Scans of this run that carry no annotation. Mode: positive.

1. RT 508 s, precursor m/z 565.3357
mz	RelativeIntensity
565.335	100
310.311	45
309.331	29
299.308	20
282.283	20
311.314	16
327.340	13
283.282	12
362.164	9
165.074	9
329.083	8
387.694	7
243.087	7
225.046	7
271.156	7
405.717	7
251.123	7
287.802	7

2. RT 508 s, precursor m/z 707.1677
mz	RelativeIntensity
707.177	100
225.047	13
357.078	11
355.063	10
356.071	8
365.141	8
297.078	7
268.984	7
371.100	7
704.555	7
109.102	6
223.065	6
250.970	6
227.036	6
299.071	6
467.312	6
181.087	5
244.165	5

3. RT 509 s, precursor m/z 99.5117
mz	RelativeIntensity
97.009	100
88.003	47
98.006	19
78.999	16
89.000	12
79.996	9
92.950	6
88.118	5
75.934	4

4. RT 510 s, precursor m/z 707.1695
mz	RelativeIntensity
707.171	100
365.135	18
268.992	12
373.102	12
397.377	11
225.039	11
372.102	11
149.045	10
431.080	10
276.051	9
430.088	9
215.032	9
337.105	8
357.076	8
280.280	8
615.806	8
312.276	8
538.956	7

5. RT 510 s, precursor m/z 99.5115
mz	RelativeIntensity
97.009	100
88.004	53
98.006	31
89.003	10
93.003	8
78.999	5
80.935	3
91.117	3
97.071	3

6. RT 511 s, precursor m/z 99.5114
mz	RelativeIntensity
97.008	100
88.003	40
78.997	17
79.997	16
98.001	13
89.002	10
91.007	4

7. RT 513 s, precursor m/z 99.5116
mz	RelativeIntensity
97.009	100
88.003	79
98.008	19
78.999	14
76.934	10
88.997	9
97.067	7
78.981	6
85.069	4
97.951	3

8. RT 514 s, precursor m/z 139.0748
mz	RelativeIntensity
139.074	100
92.056	22
116.970	22
125.968	16
126.969	15
115.965	15
128.962	12

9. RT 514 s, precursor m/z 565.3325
mz	RelativeIntensity
565.332	100
282.279	46
310.307	33
299.303	16
281.299	13
311.322	10
122.107	8
211.876	8
313.072	8
121.064	7
369.359	7
271.114	7
95.085	7
133.087	7
185.155	7
283.285	7
385.096	7
289.163	6

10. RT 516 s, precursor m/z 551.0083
mz	RelativeIntensity
117.959	100
536.998	49
527.988	42
528.983	31
95.008	30
115.964	29
424.981	27
481.495	24
472.984	23
168.946	21
229.930	20
441.494	19
359.948	18
76.931	18
247.929	18
127.021	17
166.944	17
170.933	17

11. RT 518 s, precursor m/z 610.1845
mz	RelativeIntensity
355.070	100
299.061	35
356.073	33
357.069	32
285.006	32
239.098	27
267.004	19
300.062	18
268.299	17
149.041	14
265.019	13
590.624	13
610.178	13
371.105	13
167.053	13
286.008	13
281.051	13
418.982	12

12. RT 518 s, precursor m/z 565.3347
mz	RelativeIntensity
565.335	100
310.308	51
281.299	36
337.104	21
282.290	21
327.341	11
299.311	11
563.310	8
562.300	8
519.342	7
164.806	7
210.089	7
250.912	7
299.227	7
494.711	7
252.786	6
283.277	6
328.329	6

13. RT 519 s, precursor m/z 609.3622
mz	RelativeIntensity
609.364	100
355.072	76
239.093	32
285.012	27
268.298	22
149.044	19
186.123	18
299.068	17
356.079	16
357.073	15
371.117	14
337.102	13
87.044	12
286.009	11
281.057	10
150.047	10
415.045	10
266.997	10

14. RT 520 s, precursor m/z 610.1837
mz	RelativeIntensity
355.069	100
356.075	52
239.090	47
299.060	39
357.066	32
285.007	28
419.002	27
149.043	24
267.000	23
268.302	22
415.041	17
608.631	17
240.094	14
373.080	13
340.350	13
358.072	13
91.057	12
243.088	12

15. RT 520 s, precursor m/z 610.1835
mz	RelativeIntensity
355.069	100
356.069	61
299.061	56
285.006	25
149.045	24
400.986	23
239.091	20
418.986	18
221.089	17
608.633	17
268.981	16
268.305	13
420.993	13
269.305	13
400.756	13
578.129	12
225.044	12
344.978	11

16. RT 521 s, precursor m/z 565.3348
mz	RelativeIntensity
565.334	100
282.274	11
310.310	9
281.292	9
327.339	7
551.904	7
168.001	6
195.045	6
299.310	6
309.335	6
185.084	6
310.275	5
227.095	5
562.410	5
160.004	4
247.242	4
99.080	4
95.085	4

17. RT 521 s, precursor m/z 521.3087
mz	RelativeIntensity
521.310	100
225.045	9
190.902	6
393.192	6
505.013	6
223.043	6
123.044	5
197.008	5
303.279	5
145.970	5
518.275	5
166.968	4
270.194	4
283.056	4
293.287	4
311.249	4
471.004	4
95.085	4

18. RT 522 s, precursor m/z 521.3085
mz	RelativeIntensity
521.312	100
347.203	14
476.312	10
191.182	10
258.961	9
168.063	9
188.904	9
396.732	8
475.778	8
108.092	8
305.021	8
300.020	8
176.070	7
218.909	7
342.941	7
519.347	7
365.135	7
307.182	7

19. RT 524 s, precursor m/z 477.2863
mz	RelativeIntensity
477.283	100
365.163	39
253.043	16
309.107	15
254.044	8
337.113	8
366.180	8
111.043	7
367.176	7
407.727	7
159.966	7
441.238	6
159.043	6
307.112	6
134.073	6
371.034	6
475.262	6
248.097	6

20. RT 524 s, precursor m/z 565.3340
mz	RelativeIntensity
565.333	100
282.277	43
310.319	17
299.301	9
454.212	9
281.293	7
311.311	7
218.938	7
300.303	7
97.064	6
81.069	6
117.958	6
141.092	5
340.057	5
145.968	5
125.021	5
228.095	5
473.418	5

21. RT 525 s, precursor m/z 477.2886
mz	RelativeIntensity
477.283	100
365.167	41
253.042	37
309.113	17
117.070	12
363.152	12
119.085	12
147.116	12
183.009	12
363.172	12
310.098	11
218.900	10
169.088	9
153.067	9
109.104	8
345.143	8
91.052	8
110.102	8

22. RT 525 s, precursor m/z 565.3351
mz	RelativeIntensity
565.335	100
310.311	47
282.279	16
230.895	9
281.290	8
85.069	8
293.254	8
309.329	7
299.311	7
168.002	6
208.110	6
279.940	6
135.966	5
184.071	5
282.817	5
247.237	5
254.974	5
328.343	5

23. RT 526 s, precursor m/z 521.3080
mz	RelativeIntensity
521.315	100
225.040	17
337.107	12
270.937	11
449.223	11
182.081	10
223.065	10
89.061	10
96.088	9
170.058	9
208.027	9
93.072	9
209.900	9
233.897	9
266.997	9
279.122	8
199.055	8
83.083	8

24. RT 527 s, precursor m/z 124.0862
mz	RelativeIntensity
124.086	100
115.963	13
116.971	12
100.002	3
84.046	2
105.069	2
97.951	2
83.058	1

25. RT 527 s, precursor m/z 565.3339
mz	RelativeIntensity
565.332	100
282.280	33
299.313	30
310.311	17
327.336	13
309.331	13
311.311	12
328.337	12
123.117	10
425.216	9
184.076	9
243.081	8
133.086	8
157.097	7
330.829	7
185.153	7
247.245	7
563.468	7

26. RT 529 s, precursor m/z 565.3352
mz	RelativeIntensity
565.334	100
282.280	30
310.309	29
309.327	18
327.339	13
153.125	10
183.097	9
184.985	9
299.306	8
97.061	8
109.104	8
95.085	7
183.052	7
265.248	6
111.078	6
133.088	6
160.968	6
406.742	6

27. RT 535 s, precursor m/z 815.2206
mz	RelativeIntensity
355.068	100
299.063	86
239.095	59
147.066	46
285.013	39
344.971	38
184.072	38
186.126	28
266.998	25
554.382	23
282.055	23
221.090	22
301.058	21
416.037	20
149.044	19
141.015	18
281.051	18
192.978	17

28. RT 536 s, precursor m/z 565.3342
mz	RelativeIntensity
565.332	100
282.283	23
310.311	18
311.317	12
97.061	11
299.302	8
327.347	8
95.053	6
157.016	6
150.843	6
157.081	6
140.078	6
83.087	6
107.079	5
152.077	5
557.949	5
121.060	5
271.107	5

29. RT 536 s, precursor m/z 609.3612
mz	RelativeIntensity
609.359	100
268.304	17
355.070	13
183.063	12
353.774	10
386.737	8
149.081	8
77.003	8
269.132	8
591.621	7
283.115	7
89.059	7
168.996	7
293.121	7
205.092	7
607.535	7
99.079	7
163.144	7

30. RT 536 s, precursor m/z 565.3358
mz	RelativeIntensity
565.335	100
282.279	21
310.308	21
327.348	12
165.159	6
153.027	6
161.097	6
309.328	5
113.059	5
332.952	5
111.039	5
357.161	5
140.050	5
281.300	4
123.082	4
267.067	4
288.284	4
563.547	4

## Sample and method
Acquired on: maXis
Run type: pooled QC
Dataset: CMI - UVA Fecal Metabolomics 10.11.2018
Accession: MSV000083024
